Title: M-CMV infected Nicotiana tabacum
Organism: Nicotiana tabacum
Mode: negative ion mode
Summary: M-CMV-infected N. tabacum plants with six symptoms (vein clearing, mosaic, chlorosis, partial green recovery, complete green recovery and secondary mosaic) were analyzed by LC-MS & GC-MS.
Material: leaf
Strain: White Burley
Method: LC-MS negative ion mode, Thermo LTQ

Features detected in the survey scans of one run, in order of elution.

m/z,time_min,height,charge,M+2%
393.2,2.33,2.8e3,1,14
455.2,2.33,9.3e2,1,-
372.6,2.33,8.4e2,-,-
215.1,2.34,3.0e3,1,-
403.2,2.34,1.0e3,-,-
361.2,2.34,9.6e2,-,-
592.2,2.34,8.4e2,-,-
513.2,2.34,5.5e3,-,-
491.2,2.34,1.6e3,1,-
359.1,2.34,1.5e3,-,-
539.3,2.34,1.4e3,1,-
264.5,2.34,1.3e3,-,-
333.1,2.34,1.3e3,-,-
289.1,2.34,8.9e2,-,-
479.3,2.35,3.1e3,1,-
265.2,2.35,2.8e3,-,-
250.5,2.35,2.5e3,-,-
417.3,2.35,2.3e3,1,-
784.3,2.35,1.4e3,1,-
597.3,2.35,9.9e2,-,-
272.3,2.35,9.4e2,-,-
462.2,2.36,1.5e3,1,-
605.2,2.37,3.3e3,1,-
258.9,2.37,1.1e3,-,-
431.2,2.37,8.4e2,-,-
358.4,2.37,8.3e2,-,-
526.0,2.38,3.3e3,1,-
244.3,2.38,9.3e2,-,-
413.2,2.38,8.6e2,-,-
567.3,2.38,1.4e3,1,-
445.3,2.38,9.0e2,-,-
321.2,2.38,8.9e2,-,-
356.2,2.39,2.9e3,1,-
282.4,2.39,9.4e2,-,-
419.2,2.39,8.9e2,-,-
392.2,2.39,8.3e2,-,-
366.4,2.39,8.0e2,-,-
635.0,2.39,7.8e2,-,-
377.3,2.39,7.5e2,-,-
390.1,2.40,9.2e2,-,-
371.2,2.41,3.5e3,1,-
322.9,2.41,2.8e3,1,-
364.6,2.41,9.9e2,-,-
333.3,2.42,1.1e3,1,-
363.2,2.42,8.6e2,-,-
250.0,2.43,1.1e3,-,-
191.1,2.43,2.3e3,-,-
160.2,2.43,1.5e3,-,-
359.2,2.43,1.3e3,-,-
400.1,2.44,1.4e3,-,-
442.3,2.44,8.5e2,-,-
221.0,2.45,2.2e3,-,-
307.1,2.45,1.1e3,1,-
317.5,2.45,1.1e3,-,-
431.5,2.45,9.9e2,-,-
233.2,2.45,9.7e2,-,-
399.2,2.45,9.5e2,-,-
441.2,2.45,8.3e2,-,-
260.8,2.45,7.3e2,-,-
263.2,2.46,3.4e3,-,-
264.2,2.46,1.2e3,-,-
468.6,2.46,1.0e3,-,-
430.6,2.46,8.8e2,-,-
493.4,2.46,8.3e2,-,-
344.2,2.47,2.6e3,1,-
486.2,2.47,2.1e3,1,-
820.2,2.47,1.4e3,-,-
593.2,2.47,8.9e2,-,-
403.2,2.47,8.4e2,-,-
401.1,2.47,8.4e2,-,-
367.1,2.47,1.4e3,-,-
537.3,2.47,9.3e2,-,-
509.2,2.48,2.0e3,-,-
533.2,2.48,1.5e3,-,-
431.2,2.48,1.5e3,-,-
443.1,2.48,1.4e3,-,-
547.0,2.48,1.3e3,1,-
257.2,2.48,1.0e3,-,-
278.5,2.48,8.3e2,-,-
397.2,2.49,1.8e3,-,-
235.1,2.49,1.1e3,-,-
706.3,2.49,1.0e3,-,-
350.4,2.50,3.2e3,-,-
484.9,2.50,1.7e3,-,-
259.1,2.50,8.1e2,-,-
320.3,2.50,8.1e2,-,-
432.5,2.50,7.8e2,-,-
314.2,2.50,7.4e2,-,-
417.3,2.51,2.5e3,1,-
222.2,2.51,1.8e3,-,-
450.8,2.51,1.6e3,-,-
297.2,2.51,1.1e3,-,-
424.1,2.51,8.7e2,-,-
487.0,2.51,7.9e2,-,-
414.2,2.51,7.9e2,-,-
490.5,2.51,7.8e2,-,-
435.1,2.51,7.7e2,-,-
325.2,2.51,7.5e2,-,-
373.1,2.51,1.1e3,-,-
379.2,2.51,7.9e2,-,-
436.2,2.52,1.3e3,-,-
554.2,2.52,9.4e2,-,-
452.5,2.53,2.1e3,-,-
389.0,2.53,2.0e3,1,-
391.1,2.53,1.5e3,1,-
416.3,2.53,1.5e3,-,-
708.7,2.53,1.1e3,-,-
466.3,2.53,9.4e2,-,-
742.5,2.53,9.2e2,-,-
375.1,2.53,8.9e2,-,-
611.7,2.53,8.8e2,-,-
704.6,2.53,8.6e2,-,-
393.1,2.54,2.1e3,1,-
356.1,2.54,1.6e3,-,-
728.9,2.54,1.3e3,-,-
389.3,2.54,1.3e3,-,-
275.1,2.54,1.1e3,-,-
251.2,2.54,1.0e3,-,-
567.2,2.55,3.5e3,-,-
439.2,2.55,1.1e3,-,-
615.3,2.55,1.1e3,-,-
504.5,2.55,7.6e2,-,-
261.1,2.56,1.4e3,-,-
352.3,2.56,1.4e3,-,-
433.2,2.56,1.2e3,1,-
266.9,2.56,1.1e3,-,-
397.1,2.57,2.1e3,-,-
515.2,2.57,1.1e3,-,-
329.2,2.57,7.7e2,-,-
649.4,2.57,7.3e2,-,-
320.2,2.58,5.8e3,1,-
285.2,2.58,4.8e3,1,-
361.1,2.58,3.8e3,1,-
714.4,2.58,2.9e3,1,-
789.4,2.58,1.7e3,1,-
357.2,2.58,1.6e3,-,-
365.4,2.58,1.6e3,-,-
366.4,2.58,9.2e2,-,-
383.1,2.58,8.3e2,-,-
317.8,2.58,8.1e2,-,-
111.1,2.59,2.9e3,-,-
713.5,2.59,7.7e2,-,-
353.1,2.59,7.4e2,-,-
291.2,2.59,7.4e2,-,-
570.6,2.60,1.3e3,-,-
499.3,2.60,1.2e3,1,-
190.3,2.60,1.2e3,-,-
272.7,2.60,1.1e3,-,-
718.4,2.60,9.8e2,1,-
331.1,2.60,7.8e2,-,-
405.2,2.61,4.6e3,-,-
403.1,2.61,2.8e3,1,-
803.4,2.61,2.5e3,1,17
516.5,2.61,1.0e3,-,-
400.5,2.61,8.7e2,-,-
282.5,2.61,8.1e2,-,-
816.3,2.62,2.8e3,1,18
445.1,2.62,8.4e2,-,-
516.0,2.62,7.7e2,-,-
567.2,2.63,3.1e3,1,-
263.2,2.63,2.8e3,-,-
214.1,2.63,2.2e3,-,-
314.9,2.63,8.0e2,-,-
342.2,2.64,4.9e3,1,-
830.4,2.64,2.8e3,1,14
473.0,2.64,2.8e3,1,-
475.2,2.64,1.4e3,1,-
299.2,2.64,1.3e3,-,-
553.2,2.64,1.1e3,1,-
275.9,2.64,9.8e2,-,-
769.4,2.64,1.4e3,1,-
429.2,2.64,9.5e2,-,-
265.1,2.64,9.1e2,-,-
458.3,2.64,7.8e2,-,-
539.2,2.65,1.8e3,-,-
551.4,2.65,8.7e2,-,-
269.2,2.66,3.3e3,-,-
788.2,2.66,2.4e3,-,-
279.0,2.66,1.3e3,-,-
463.3,2.66,1.2e3,-,-
540.2,2.66,1.2e3,1,-
859.6,2.66,9.7e2,-,-
393.2,2.66,9.6e2,-,-
409.2,2.66,9.3e2,-,-
484.4,2.66,7.6e2,-,-
377.2,2.66,7.4e2,-,-
523.4,2.67,9.4e2,-,-
335.2,2.67,7.7e2,-,-
461.3,2.68,8.2e2,-,-
402.7,2.68,7.6e2,-,-
467.3,2.68,4.9e3,1,15
365.1,2.68,3.9e3,1,-
86.3,2.68,1.8e3,-,-
202.2,2.68,1.0e3,-,-
432.2,2.69,4.8e3,1,15
236.8,2.69,3.7e3,-,-
341.0,2.69,2.2e3,-,-
358.3,2.69,1.5e3,-,-
359.1,2.69,1.0e3,-,-
382.2,2.69,9.6e2,-,-
301.2,2.69,8.0e2,-,-
465.3,2.70,2.5e3,-,-
437.2,2.70,1.2e3,-,-
416.4,2.70,1.1e3,-,-
550.5,2.70,7.8e2,-,-
385.2,2.70,7.7e2,-,-
235.1,2.71,4.6e3,-,-
517.0,2.71,2.8e3,-,-
755.4,2.71,1.8e3,-,-
828.7,2.71,8.5e2,-,-
619.1,2.72,4.4e3,-,-
250.8,2.72,2.2e3,-,-
305.1,2.72,2.1e3,-,-
415.1,2.72,1.9e3,-,-
519.4,2.72,7.7e2,-,-
836.3,2.72,7.5e2,-,-
706.2,2.73,1.5e3,-,-
482.3,2.73,1.1e3,-,-
483.2,2.73,7.5e2,-,-
495.4,2.73,2.9e3,1,-
236.2,2.73,2.1e3,-,-
475.3,2.73,2.1e3,1,-
460.5,2.73,1.1e3,-,-
443.2,2.73,8.3e2,-,-
277.1,2.73,8.3e2,-,-
250.3,2.74,2.1e3,-,-
345.2,2.74,1.0e3,-,-
315.1,2.74,1.0e3,-,-
316.3,2.74,9.3e2,-,-
625.2,2.74,8.8e2,-,-
278.3,2.74,8.0e2,-,-
160.2,2.75,1.5e3,-,-
418.3,2.75,9.8e2,-,-
457.1,2.75,9.0e2,-,-
519.1,2.75,7.6e2,-,-
481.2,2.76,4.7e3,-,-
516.5,2.76,1.6e3,-,-
243.1,2.76,1.6e3,-,-
282.6,2.76,9.8e2,-,-
355.1,2.76,7.4e2,-,-
470.9,2.77,5.5e3,-,-
175.0,2.77,4.2e3,-,-
387.1,2.77,3.7e3,1,-
769.5,2.77,3.0e3,1,-
517.3,2.77,2.1e3,1,-
189.1,2.77,1.8e3,-,-
489.2,2.77,1.3e3,1,-
728.5,2.77,1.1e3,-,-
335.1,2.77,1.0e3,-,-
384.4,2.77,8.6e2,-,-
350.4,2.77,7.8e2,-,-
254.5,2.77,3.2e3,-,-
351.2,2.77,1.2e3,-,-
371.1,2.77,1.2e3,-,-
548.4,2.77,1.0e3,-,-
615.4,2.77,8.5e2,-,-
535.4,2.77,7.9e2,-,-
291.1,2.77,7.9e2,-,-
670.4,2.78,3.8e3,1,18
500.9,2.78,3.4e3,-,-
367.1,2.78,2.4e3,-,-
303.2,2.78,2.0e3,1,-
347.1,2.78,1.7e3,-,-
581.2,2.78,8.0e2,-,-
441.1,2.79,2.7e3,1,-
494.4,2.79,1.4e3,-,-
837.4,2.79,1.0e3,1,-
449.2,2.80,5.3e3,1,-
395.2,2.80,3.2e3,1,-
224.2,2.80,2.3e3,-,-
549.4,2.80,1.6e3,1,-
510.5,2.80,1.3e3,-,-
272.6,2.80,8.5e2,-,-
394.4,2.80,8.0e2,-,-
789.3,2.80,7.7e2,-,-
706.3,2.81,2.3e3,-,-
539.1,2.81,2.2e3,-,-
749.4,2.81,7.3e2,1,-
697.0,2.82,6.0e3,1,-
758.0,2.82,9.0e2,-,-
458.4,2.82,8.0e2,-,-
758.8,2.82,7.5e2,-,-
190.3,2.82,1.3e3,-,-
474.9,2.83,3.3e3,-,-
415.2,2.83,3.3e3,1,-
537.0,2.84,3.0e3,1,-
767.1,2.84,8.6e2,-,-
651.5,2.84,7.6e2,-,-
417.2,2.85,1.7e3,-,-
453.3,2.85,1.2e3,1,-
581.4,2.85,9.1e2,-,-
372.6,2.85,8.7e2,-,-
389.3,2.86,1.6e3,1,-
266.9,2.86,9.6e2,-,-
160.2,2.86,9.2e2,-,-
640.4,2.86,7.3e2,-,-
263.1,2.86,1.2e3,-,-
701.4,2.87,4.8e3,1,-
435.3,2.87,1.5e3,1,-
429.1,2.87,1.5e3,-,-
413.3,2.87,1.3e3,-,-
479.3,2.87,1.2e3,-,-
247.0,2.87,1.2e3,-,-
388.4,2.87,9.4e2,-,-
495.1,2.87,9.3e2,1,-
361.3,2.87,9.2e2,-,-
236.7,2.88,3.0e3,-,-
670.2,2.88,2.2e3,-,-
521.4,2.88,1.1e3,-,-
593.1,2.88,1.1e3,-,-
334.1,2.88,1.1e3,-,-
630.5,2.88,9.5e2,-,-
524.4,2.88,8.6e2,-,-
631.5,2.88,7.5e2,-,-
819.1,2.89,4.1e3,-,-
111.2,2.89,2.7e3,-,-
170.1,2.89,1.7e3,-,-
593.5,2.89,1.5e3,-,-
228.3,2.89,1.3e3,-,-
455.3,2.89,1.3e3,1,-
232.1,2.89,9.5e2,-,-
220.3,2.89,9.1e2,-,-
413.0,2.89,8.9e2,-,-
431.2,2.90,3.1e3,-,-
450.2,2.90,1.9e3,-,-
299.2,2.90,1.9e3,-,-
432.0,2.90,1.7e3,1,-
448.6,2.90,1.5e3,-,-
818.5,2.90,1.5e3,-,-
423.2,2.90,1.4e3,-,-
425.2,2.90,1.3e3,-,-
793.4,2.90,1.0e3,-,-
486.8,2.90,1.0e3,-,-
230.0,2.90,8.2e2,-,-
466.3,2.90,8.1e2,-,-
447.3,2.90,7.8e2,-,-
446.6,2.90,1.1e3,-,-
486.5,2.90,1.1e3,-,-
470.4,2.90,9.6e2,-,-
654.2,2.90,9.1e2,1,-
642.9,2.90,8.5e2,-,-
893.5,2.91,2.4e3,1,-
250.4,2.91,1.8e3,-,-
296.0,2.91,1.2e3,-,-
547.4,2.91,1.1e3,-,-
589.3,2.91,8.4e2,1,-
901.4,2.91,7.9e2,-,-
196.1,2.91,7.3e2,-,-
229.0,2.92,2.2e3,-,-
342.9,2.92,2.0e3,-,-
379.2,2.92,1.7e3,1,-
647.3,2.92,1.6e3,-,-
300.3,2.92,1.4e3,-,-
587.3,2.92,9.5e2,-,-
462.4,2.92,8.9e2,-,-
563.3,2.92,8.9e2,1,-
887.5,2.92,8.2e2,-,-
284.1,2.93,4.5e3,-,-
721.3,2.93,2.3e3,-,-
405.1,2.93,2.2e3,-,-
823.2,2.93,2.2e3,1,-
403.2,2.93,1.8e3,-,-
496.7,2.93,1.7e3,-,-
493.3,2.93,1.3e3,-,-
624.4,2.93,1.3e3,-,-
329.9,2.93,1.1e3,-,-
452.1,2.93,1.0e3,-,-
377.3,2.93,1.0e3,-,-
860.4,2.93,8.9e2,-,-
618.2,2.93,5.5e3,1,-
236.1,2.93,4.0e3,-,-
855.0,2.93,3.4e3,1,-
638.3,2.93,3.0e3,1,-
439.1,2.93,1.9e3,1,28
839.1,2.93,1.7e3,-,-
259.1,2.93,1.6e3,-,-
841.0,2.93,1.5e3,1,-
451.1,2.93,1.4e3,-,-
238.0,2.93,1.3e3,-,-
871.2,2.93,1.2e3,-,-
511.5,2.93,1.1e3,1,-
714.2,2.93,1.0e3,-,-
298.1,2.93,1.0e3,-,-
391.2,2.93,9.5e2,-,-
611.4,2.93,8.8e2,-,-
707.3,2.93,8.4e2,-,-
261.8,2.94,4.7e3,-,-
245.9,2.94,4.6e3,-,-
821.2,2.94,4.5e3,1,-
600.1,2.94,3.4e3,-,-
437.1,2.94,2.8e3,-,-
363.2,2.94,2.6e3,1,-
305.2,2.94,2.5e3,1,-
258.3,2.94,1.9e3,-,-
385.2,2.94,1.7e3,-,-
453.2,2.94,1.6e3,-,-
373.3,2.94,1.6e3,-,-
359.2,2.94,1.3e3,-,-
378.2,2.94,1.3e3,-,-
743.3,2.94,1.0e3,-,-
